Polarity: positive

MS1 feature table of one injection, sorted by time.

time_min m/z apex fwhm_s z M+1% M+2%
12.84 117.962 2.4e1 16 - - -
12.84 183.959 1.6e1 2 - - -
12.85 141.984 3.0e1 6 - - -
12.85 245.877 1.6e1 3 - - -
12.85 153.972 1.3e1 5 - - -
12.87 158.960 4.5e1 5 - - -
12.87 178.993 1.7e1 8 - - -
12.89 313.898 1.1e1 7 - - -
12.90 154.968 3.4e1 5 - - -
12.90 125.967 1.7e1 4 - - -
12.90 156.989 1.7e1 3 - - -
12.91 158.964 4.8e1 5 - - -
12.91 137.968 2.1e1 3 - - -
12.92 130.964 1.7e1 6 - - -
12.93 140.953 2.3e1 9 - - -
12.96 100.014 2.8e1 11 - - -
12.96 138.981 2.5e1 2 - - -
12.96 124.960 1.5e1 10 - - -
12.96 130.969 1.3e1 4 - - -
12.97 182.968 5.9e1 5 - - -
12.97 100.010 1.7e1 7 - - -
12.97 108.963 1.6e1 3 - - -
12.98 223.989 3.9e1 6 - - -
12.98 113.965 3.8e1 7 - - -
13.00 158.962 4.4e1 5 - - -
13.00 128.955 2.2e1 12 - - -
13.00 117.958 1.6e1 6 - - -
13.00 114.018 1.2e1 4 - - -
13.01 473.344 1.7e1 5 - - -
13.01 128.951 2.0e1 7 - - -
13.01 137.966 1.8e1 5 - - -
13.01 101.506 1.2e1 11 - - -
13.02 110.518 1.1e1 9 - - -
13.03 112.962 1.1e1 15 - - -
13.04 138.974 1.8e1 4 - - -
13.05 186.977 4.4e1 6 - - -
13.05 145.953 3.5e1 3 - - -
13.05 165.986 2.8e1 11 - - -
13.05 108.960 1.2e1 6 - - -
13.07 101.009 1.4e1 4 - - -
13.08 138.978 1.4e1 3 - - -
13.09 313.907 1.2e1 2 - - -
13.10 243.886 3.2e1 9 1 28 -
13.11 429.320 1.4e1 4 - - -
13.12 154.971 4.2e1 11 - - -
13.12 125.969 2.0e1 14 - - -
13.14 165.987 3.0e1 8 - - -
13.15 140.995 4.5e1 7 - - -
13.16 140.950 2.2e1 4 - - -
13.16 100.957 1.1e1 8 - - -
13.17 128.956 2.3e1 10 - - -
13.17 108.965 1.2e1 9 - - -
13.18 113.966 3.7e1 24 - - -
13.19 156.989 1.3e1 7 - - -
13.20 158.963 5.1e1 4 - - -
13.20 117.963 1.7e1 4 - - -
13.20 313.898 1.1e1 3 - - -
13.21 154.968 3.6e1 9 1 19 -
13.21 137.967 2.3e1 17 - - -
13.22 141.958 4.6e1 6 - - -
13.22 130.967 1.3e1 9 - - -
13.23 140.993 4.5e1 5 - - -
13.24 178.993 1.7e1 3 - - -
13.26 243.890 3.3e1 3 - - -
13.26 256.913 1.9e1 4 - - -
13.26 128.950 1.7e1 5 - - -
13.29 110.018 4.4e1 60 - - -
13.29 341.257 1.8e1 3 - - -
13.31 195.998 1.8e1 6 - - -
13.32 115.966 4.6e1 66 - - -
13.33 154.965 3.6e1 5 - - -
13.34 145.958 3.2e1 5 - - -
13.34 101.075 1.6e1 4 - - -
13.34 113.018 3.2e1 5 - - -
13.34 241.888 3.1e1 7 - - -
13.35 438.408 1.1e1 3 - - -
13.37 158.965 4.1e1 10 - - -
13.40 154.970 3.7e1 5 - - -
13.40 101.072 3.3e1 13 - - -
13.40 156.988 1.5e1 4 - - -
13.40 101.508 1.7e1 13 - - -
13.41 138.975 1.5e1 10 - - -
13.41 101.010 1.3e1 10 - - -
13.42 223.991 4.3e1 9 - - -
13.43 186.975 4.8e1 5 - - -
13.43 113.015 3.5e1 57 - - -
13.43 145.955 3.4e1 11 - - -
13.44 100.011 2.3e1 27 - - -
13.45 165.988 3.4e1 10 - - -
13.46 487.363 1.8e1 8 - - -
13.47 114.015 1.2e1 6 - - -
13.49 178.985 1.1e1 9 - - -
13.51 153.964 1.6e1 5 - - -
13.51 154.970 3.8e1 5 - - -
13.51 140.949 1.8e1 5 - - -
13.51 101.068 1.4e1 5 - - -
13.53 183.960 1.2e1 6 - - -
13.55 141.959 5.6e1 12 - - -
13.55 223.989 4.4e1 8 - - -
13.55 113.962 3.5e1 13 - - -
13.56 115.968 3.2e1 3 - - -
13.59 186.978 4.9e1 6 - - -
13.60 158.960 3.1e1 6 - - -
13.60 101.072 2.7e1 6 - - -
13.61 111.976 1.4e1 4 - - -
13.62 144.984 1.7e1 6 - - -
13.62 178.995 1.6e1 3 - - -
13.62 313.905 1.4e1 6 - - -
13.63 141.987 3.6e1 4 - - -
13.65 165.988 2.9e1 13 - - -
13.65 101.010 1.5e1 12 - - -
13.65 101.506 1.2e1 7 - - -
13.66 223.993 4.8e1 7 - - -
13.67 183.965 1.6e1 8 - - -
13.70 140.998 4.7e1 5 - - -
13.70 140.952 1.7e1 3 - - -
13.72 101.072 2.4e1 9 - - -
13.72 117.960 1.4e1 17 - - -
13.75 186.978 5.1e1 8 - - -
13.75 243.888 4.7e1 5 - - -
13.75 245.883 2.7e1 3 - - -
13.75 125.970 1.5e1 9 - - -
13.75 256.907 1.3e1 4 - - -
13.77 592.581 1.4e1 4 - - -
13.78 223.989 5.8e1 21 - - -
13.79 145.955 3.4e1 18 - - -
13.79 108.962 1.5e1 10 - - -
13.79 224.989 1.4e1 6 - - -
13.79 795.541 1.2e1 5 - - -
13.80 141.960 4.2e1 5 - - -
13.80 128.951 1.1e1 5 - - -
13.81 154.969 4.4e1 11 - - -
13.81 576.549 1.1e1 5 - - -
13.82 284.912 1.9e1 6 - - -
13.82 526.442 1.1e1 5 - - -
13.83 142.988 2.7e1 8 - - -
13.83 113.015 3.9e1 17 - - -
13.85 429.328 1.7e1 6 - - -
13.86 101.070 2.4e1 5 - - -
13.88 562.530 1.1e1 5 - - -
13.88 508.484 1.1e1 5 - - -
13.89 113.965 3.2e1 14 - - -
13.89 144.983 1.4e1 6 - - -
13.89 795.548 1.3e1 4 - - -
13.89 284.918 2.2e1 4 - - -
13.91 385.301 1.3e1 3 - - -
13.91 178.992 1.3e1 14 - - -
13.92 531.377 1.7e1 5 - - -
13.92 140.956 1.7e1 5 - - -
13.92 125.967 1.6e1 6 - - -
13.92 592.593 1.6e1 9 - - -
13.93 588.544 1.4e1 2 - - -
13.94 115.968 3.2e1 10 - - -
13.94 575.400 1.1e1 5 - - -
13.94 440.411 1.1e1 6 - - -
13.95 538.519 1.2e1 4 - - -
13.96 707.493 1.1e1 4 - - -
13.97 158.967 2.5e1 4 - - -
13.98 522.494 1.3e1 4 - - -
13.99 241.887 2.9e1 4 - - -
13.99 113.963 2.1e1 3 - - -
14.00 224.994 1.3e1 7 - - -
14.00 508.483 1.1e1 6 - - -
14.00 284.917 2.6e1 2 - - -
14.00 245.882 2.2e1 3 - - -
14.00 178.986 1.4e1 6 - - -
14.01 113.016 4.1e1 28 - - -
14.01 115.964 3.3e1 3 - - -
14.01 505.260 1.5e1 4 - - -
14.01 183.969 1.5e1 5 - - -
14.02 575.409 1.6e1 6 - - -
14.03 604.574 1.5e1 6 - - -
14.04 510.507 1.2e1 6 - - -
14.05 145.953 3.0e1 3 - - -
14.05 183.964 1.6e1 5 - - -
14.05 590.565 1.6e1 6 - - -
14.05 112.518 4.5e1 71 - - -
14.06 111.520 6.0e1 122 - - -
14.06 140.996 5.4e1 18 - - -
14.06 113.967 2.2e1 6 - - -
14.06 552.540 1.2e1 4 - - -
14.07 606.600 2.1e1 5 - - -
14.08 100.014 2.6e1 5 - - -
14.08 440.420 1.4e1 3 - - -
14.08 554.568 1.3e1 7 - - -
14.09 115.967 3.2e1 3 - - -
14.10 795.546 1.8e1 4 - - -
14.10 464.425 1.5e1 6 - - -
14.10 622.619 1.3e1 4 - - -
14.11 101.010 1.8e1 8 - - -
14.11 195.992 1.1e1 8 - - -
14.11 465.390 1.1e1 3 - - -
14.11 526.437 1.4e1 3 - - -
14.12 158.960 2.5e1 7 - - -
14.13 644.631 1.1e1 5 - - -
14.14 241.886 3.0e1 3 - - -
14.14 165.988 2.6e1 9 - - -
14.14 592.574 1.9e1 4 - - -
14.14 454.435 1.2e1 4 - - -
14.15 142.991 2.6e1 10 - - -
14.15 480.452 1.5e1 4 - - -
14.15 335.156 1.4e1 2 - - -
14.16 279.230 1.6e1 4 - - -
14.16 526.447 1.4e1 4 - - -
14.16 494.472 1.2e1 3 - - -
14.16 140.996 5.5e1 7 - - -
14.16 243.888 5.1e1 11 - - -
14.16 110.018 3.4e1 22 - - -
14.16 566.566 1.8e1 6 - - -
14.17 538.539 1.4e1 3 - - -
14.19 137.965 2.7e1 12 - - -
14.19 478.440 1.6e1 10 - - -
14.20 245.881 2.6e1 17 - - -
14.20 113.965 2.2e1 8 - - -
14.20 140.950 1.8e1 3 - - -
14.20 622.642 1.5e1 3 - - -
14.21 540.550 1.4e1 3 1 36 -
14.21 663.457 1.2e1 5 - - -
14.23 145.954 3.7e1 21 - - -
14.23 487.369 1.9e1 4 - - -
14.23 526.434 1.6e1 4 - - -
14.23 114.016 1.2e1 3 - - -
14.24 592.587 1.9e1 5 - - -
14.24 468.460 1.8e1 9 - - -
14.24 137.968 1.6e1 5 - - -
14.24 101.507 1.6e1 22 - - -
14.24 128.956 1.3e1 4 - - -
14.25 223.993 6.6e1 8 - - -
14.25 564.549 1.9e1 7 - - -
14.25 568.561 1.8e1 6 - - -
14.25 490.442 1.5e1 4 - - -
14.25 125.972 1.3e1 6 - - -
14.25 577.558 1.1e1 3 - - -
14.26 100.011 2.4e1 16 - - -
14.26 576.543 1.8e1 3 - - -
14.27 566.556 2.1e1 4 - - -
14.27 470.457 1.2e1 3 - - -
14.28 141.983 4.9e1 7 - - -
14.28 552.547 2.2e1 6 - - -
14.28 510.500 1.3e1 10 - - -
14.29 531.390 2.2e1 7 - - -
14.29 158.964 2.1e1 10 - - -
14.29 476.420 1.7e1 5 - - -
14.29 540.554 1.5e1 4 - - -
14.29 286.912 1.4e1 5 - - -
14.29 534.498 1.3e1 4 - - -
14.29 455.437 1.1e1 5 - - -
14.29 630.598 1.1e1 7 - - -
14.30 112.517 4.0e1 13 - - -
14.30 115.967 3.5e1 31 - - -
14.30 101.009 1.9e1 5 - - -
14.30 482.476 1.8e1 5 - - -
14.30 554.556 1.5e1 6 - - -
14.30 548.514 1.5e1 5 - - -
14.30 498.507 1.1e1 4 - - -
14.31 140.994 5.5e1 14 - - -
14.31 165.986 2.2e1 6 - - -
14.31 454.440 1.9e1 8 - - -
14.31 608.618 1.9e1 8 - - -
14.31 676.670 1.3e1 5 - - -
14.32 115.963 3.2e1 6 - - -
14.32 594.590 1.8e1 11 - - -
14.32 572.508 1.1e1 3 - - -
14.33 492.452 2.3e1 4 - - -
14.33 550.539 2.2e1 8 - - -
14.33 588.547 1.6e1 6 - - -
14.33 564.546 2.2e1 3 - - -
14.33 526.527 2.1e1 3 - - -
14.33 536.525 1.4e1 7 - - -
14.34 110.018 3.0e1 6 - - -
14.34 154.972 2.9e1 7 - - -
14.34 522.503 1.6e1 5 - - -
14.35 606.613 2.0e1 4 - - -
14.35 468.454 1.9e1 6 - - -
14.35 470.475 1.6e1 4 - - -
14.35 532.491 1.5e1 4 - - -
14.35 440.435 1.2e1 6 - - -
14.35 518.482 1.2e1 4 - - -
14.36 452.417 2.3e1 5 - - -
14.36 313.906 1.8e1 5 - - -
14.36 618.594 1.4e1 6 - - -
14.36 660.640 1.2e1 4 - - -
14.36 602.564 1.2e1 8 - - -
14.37 223.988 5.5e1 6 - - -
14.37 142.994 2.5e1 10 - - -
14.37 552.546 2.4e1 8 - - -
14.37 137.963 2.1e1 9 - - -
14.37 464.428 1.8e1 8 - - -
14.38 453.786 1.5e1 7 - - -
14.38 596.599 1.2e1 5 - - -
14.38 195.993 1.1e1 7 - - -
14.38 443.335 3.9e1 8 - - -
14.38 632.610 1.7e1 5 - - -
14.39 244.888 1.6e1 3 - - -
14.39 178.989 1.5e1 4 - - -
14.39 438.387 1.4e1 6 - - -
14.39 644.620 1.3e1 4 - - -
14.40 241.881 2.4e1 7 - - -
14.41 399.310 3.5e1 6 - - -
14.41 144.982 2.0e1 6 - - -
14.41 636.661 1.3e1 4 - - -
14.41 579.560 1.1e1 5 - - -
14.43 186.979 4.9e1 20 - - -
14.43 110.016 2.2e1 4 - - -
14.43 590.569 2.1e1 6 - - -
14.44 562.542 2.4e1 6 - - -
14.44 608.623 2.1e1 6 - - -
14.44 648.642 1.4e1 4 - - -
14.44 223.992 6.1e1 6 - - -
14.44 506.478 2.7e1 6 - - -
14.44 478.444 2.6e1 11 - - -
14.44 355.273 2.5e1 5 - - -
14.44 578.573 2.3e1 3 - - -
14.44 256.910 2.0e1 3 - - -
14.45 284.913 3.2e1 12 - - -
14.45 534.497 2.0e1 6 - - -
14.46 138.973 2.4e1 10 - - -
14.46 618.588 1.8e1 4 - - -
14.46 554.563 1.7e1 5 - - -
14.46 165.993 1.6e1 4 - - -
14.46 481.473 1.1e1 5 - - -
14.46 664.674 1.1e1 5 - - -
14.47 565.550 1.4e1 5 - - -
14.47 516.451 1.3e1 5 - - -
14.48 101.070 4.3e1 11 - - -
14.48 592.582 2.3e1 3 - - -
14.48 546.496 1.7e1 4 - - -
14.49 520.491 2.5e1 6 - - -
14.49 548.519 2.0e1 7 - - -
14.49 638.661 1.7e1 7 - - -
14.49 498.485 1.2e1 5 - - -
14.49 223.989 5.5e1 7 - - -
14.51 522.499 2.2e1 5 - - -
14.51 154.969 2.0e1 5 - - -
14.51 137.968 1.8e1 7 - - -
14.52 178.994 1.5e1 7 - - -
14.53 142.992 2.6e1 14 - - -
14.53 470.471 2.1e1 7 - - -
14.53 624.638 2.0e1 4 - - -
14.54 245.878 2.5e1 7 - - -
14.54 110.020 2.3e1 5 - - -
14.54 672.637 1.2e1 4 - - -
14.55 590.569 2.4e1 4 - - -
14.55 636.645 2.3e1 6 - - -
14.55 550.543 2.3e1 8 - - -
14.55 596.610 2.1e1 5 - - -
14.55 516.434 1.4e1 6 - - -
14.55 502.441 1.3e1 6 - - -
14.55 560.534 1.3e1 5 - - -
14.55 659.623 1.1e1 6 - - -
14.55 142.988 2.7e1 10 - - -
14.55 618.611 1.5e1 5 - - -
14.55 676.657 1.5e1 5 - - -
14.56 241.888 2.9e1 11 - - -
14.56 504.457 2.3e1 4 - - -
14.56 602.564 1.8e1 8 - - -
14.56 605.580 1.3e1 4 - - -
14.56 507.478 1.2e1 4 - - -
14.56 125.972 1.2e1 7 - - -
14.58 468.451 2.6e1 6 - - -
14.58 512.515 2.4e1 4 - - -
14.59 538.536 2.6e1 6 - - -
14.59 592.586 2.4e1 3 - - -
14.59 355.284 1.6e1 5 - - -
14.59 101.507 1.3e1 11 - - -
14.59 537.536 1.2e1 5 - - -
14.60 530.482 1.6e1 6 - - -
14.60 523.493 1.2e1 4 - - -
14.60 594.594 2.6e1 7 - - -
14.60 634.628 2.3e1 12 - - -
14.60 146.983 1.1e1 5 - - -
14.61 482.472 3.4e1 4 - - -
14.61 588.556 1.9e1 2 - - -
14.61 512.509 1.8e1 4 - - -
14.61 507.486 1.6e1 4 - - -
14.62 536.517 3.5e1 13 - - -
14.62 564.541 2.8e1 6 - - -
14.62 101.010 1.9e1 6 - - -
14.62 572.503 1.7e1 5 - - -
14.63 630.592 1.8e1 4 - - -
14.63 579.572 1.2e1 6 - - -
14.63 635.628 1.1e1 6 - - -
14.64 520.490 3.4e1 6 - - -
14.64 510.504 3.1e1 5 - - -
14.64 498.505 1.8e1 5 - - -
14.64 637.645 1.6e1 4 - - -
14.64 535.504 1.4e1 4 - - -
14.64 114.019 1.2e1 4 - - -
14.65 566.563 3.0e1 7 - - -
14.65 550.531 3.0e1 6 - - -
14.65 470.469 2.0e1 4 - - -
14.65 516.456 1.4e1 8 - - -
14.65 664.680 1.4e1 6 - - -
14.65 555.562 1.1e1 4 - - -
14.66 619.602 1.6e1 5 - - -
14.66 532.487 2.6e1 3 - - -
14.66 495.471 1.8e1 4 - - -
14.66 440.423 1.6e1 4 - - -
14.66 113.962 1.5e1 5 - - -
14.67 576.554 2.8e1 5 - - -
